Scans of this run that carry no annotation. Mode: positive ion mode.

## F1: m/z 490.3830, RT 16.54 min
100.1124: I = 84, 116.9675: I = 13, 195.0367: I = 73, 196.0377: I = 30, 237.0836: I = 96, 238.0864: I = 100, 257.0421: I = 7, 296.1411: I = 18, 342.0204: I = 9, 385.9979: I = 7,
429.9458: I = 9, 429.9897: I = 9, 432.1179: I = 25, 455.3380: I = 15

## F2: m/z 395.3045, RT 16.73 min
59.0626: I = 15, 140.9859: I = 12, 146.8720: I = 6, 148.8898: I = 9, 195.0359: I = 10, 201.0441: I = 100, 232.9830: I = 40, 233.9857: I = 7, 269.0337: I = 11, 293.0031: I = 13,
335.0537: I = 45, 350.9644: I = 7, 353.0584: I = 7, 395.3028: I = 85

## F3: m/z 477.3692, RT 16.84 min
59.0624: I = 41, 195.0344: I = 23, 217.0167: I = 12, 223.0279: I = 9, 314.9877: I = 12, 345.0869: I = 10, 356.9608: I = 16, 357.0030: I = 9, 372.9446: I = 9, 372.9633: I = 9,
372.9958: I = 10, 416.9835: I = 23, 417.0518: I = 53, 477.3727: I = 100

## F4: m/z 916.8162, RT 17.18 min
59.0625: I = 3, 195.0360: I = 1, 253.0851: I = 3, 309.2826: I = 1, 587.1978: I = 1, 722.4817: I = 3, 722.5125: I = 7, 821.4485: I = 1, 821.4753: I = 2, 821.4872: I = 1,
839.4661: I = 2, 839.4925: I = 2, 851.4914: I = 1, 916.8194: I = 100

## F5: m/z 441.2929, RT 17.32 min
59.0626: I = 7, 217.0175: I = 11, 260.9538: I = 4, 261.0284: I = 15, 298.9518: I = 4, 320.9629: I = 8, 321.0501: I = 5, 339.0039: I = 4, 364.2008: I = 4, 380.9555: I = 14,
381.0141: I = 14, 383.3103: I = 8, 396.9742: I = 4, 441.2985: I = 100

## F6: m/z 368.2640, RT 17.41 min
100.1135: I = 5, 102.0917: I = 4, 149.0236: I = 4, 195.0361: I = 6, 238.9735: I = 6, 247.9523: I = 9, 263.9736: I = 5, 264.0219: I = 8, 307.9328: I = 5, 307.9813: I = 34,
308.9694: I = 5, 333.2806: I = 11, 351.2784: I = 7, 368.2597: I = 100

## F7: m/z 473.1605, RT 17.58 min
116.9678: I = 18, 134.9783: I = 3, 195.0356: I = 79, 232.9836: I = 3, 237.0828: I = 100, 279.0947: I = 11, 308.9568: I = 4, 390.9719: I = 10, 412.9613: I = 7, 473.1581: I = 24

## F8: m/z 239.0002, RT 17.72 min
80.9481: I = 11, 88.9355: I = 3, 98.9761: I = 3, 105.0331: I = 9, 116.9680: I = 38, 117.9709: I = 12, 118.9773: I = 4, 152.8923: I = 3, 163.0753: I = 22, 180.9795: I = 24,
195.0378: I = 3, 196.0385: I = 13, 197.0412: I = 29, 239.0001: I = 100

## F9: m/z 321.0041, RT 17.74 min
80.9493: I = 3, 98.9754: I = 6, 104.9914: I = 4, 156.9704: I = 4, 157.0271: I = 5, 200.9712: I = 10, 217.0253: I = 6, 218.9798: I = 3, 238.9994: I = 100, 260.9574: I = 12,
260.9868: I = 7, 261.0332: I = 5, 262.9828: I = 19, 321.0033: I = 36

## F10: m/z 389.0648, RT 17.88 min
116.9684: I = 30, 134.9786: I = 4, 195.0364: I = 100, 371.0545: I = 21, 389.0657: I = 7

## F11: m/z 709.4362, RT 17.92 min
89.0606: I = 3, 131.0670: I = 1, 133.0860: I = 7, 177.1101: I = 5, 221.1415: I = 3, 265.1600: I = 1, 594.5157: I = 15, 594.5522: I = 2, 692.4722: I = 4, 700.9254: I = 13,
700.9565: I = 1, 709.4457: I = 100

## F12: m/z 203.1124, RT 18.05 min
82.9987: I = 100, 101.0083: I = 95, 102.9697: I = 6, 111.0054: I = 14, 119.0196: I = 10, 137.0769: I = 6, 143.0207: I = 32, 143.0556: I = 79, 155.0817: I = 9, 161.0689: I = 11,
167.0812: I = 8, 168.1095: I = 7, 185.0909: I = 11, 203.1128: I = 27

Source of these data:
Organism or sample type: Homo sapiens
Clinical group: treatment-resistant depression
Treatment: electroconvulsive therapy
Method: QTOF positive mode
Material: blood plasma
Time: about 3 weeks, before tenth ECT
Title: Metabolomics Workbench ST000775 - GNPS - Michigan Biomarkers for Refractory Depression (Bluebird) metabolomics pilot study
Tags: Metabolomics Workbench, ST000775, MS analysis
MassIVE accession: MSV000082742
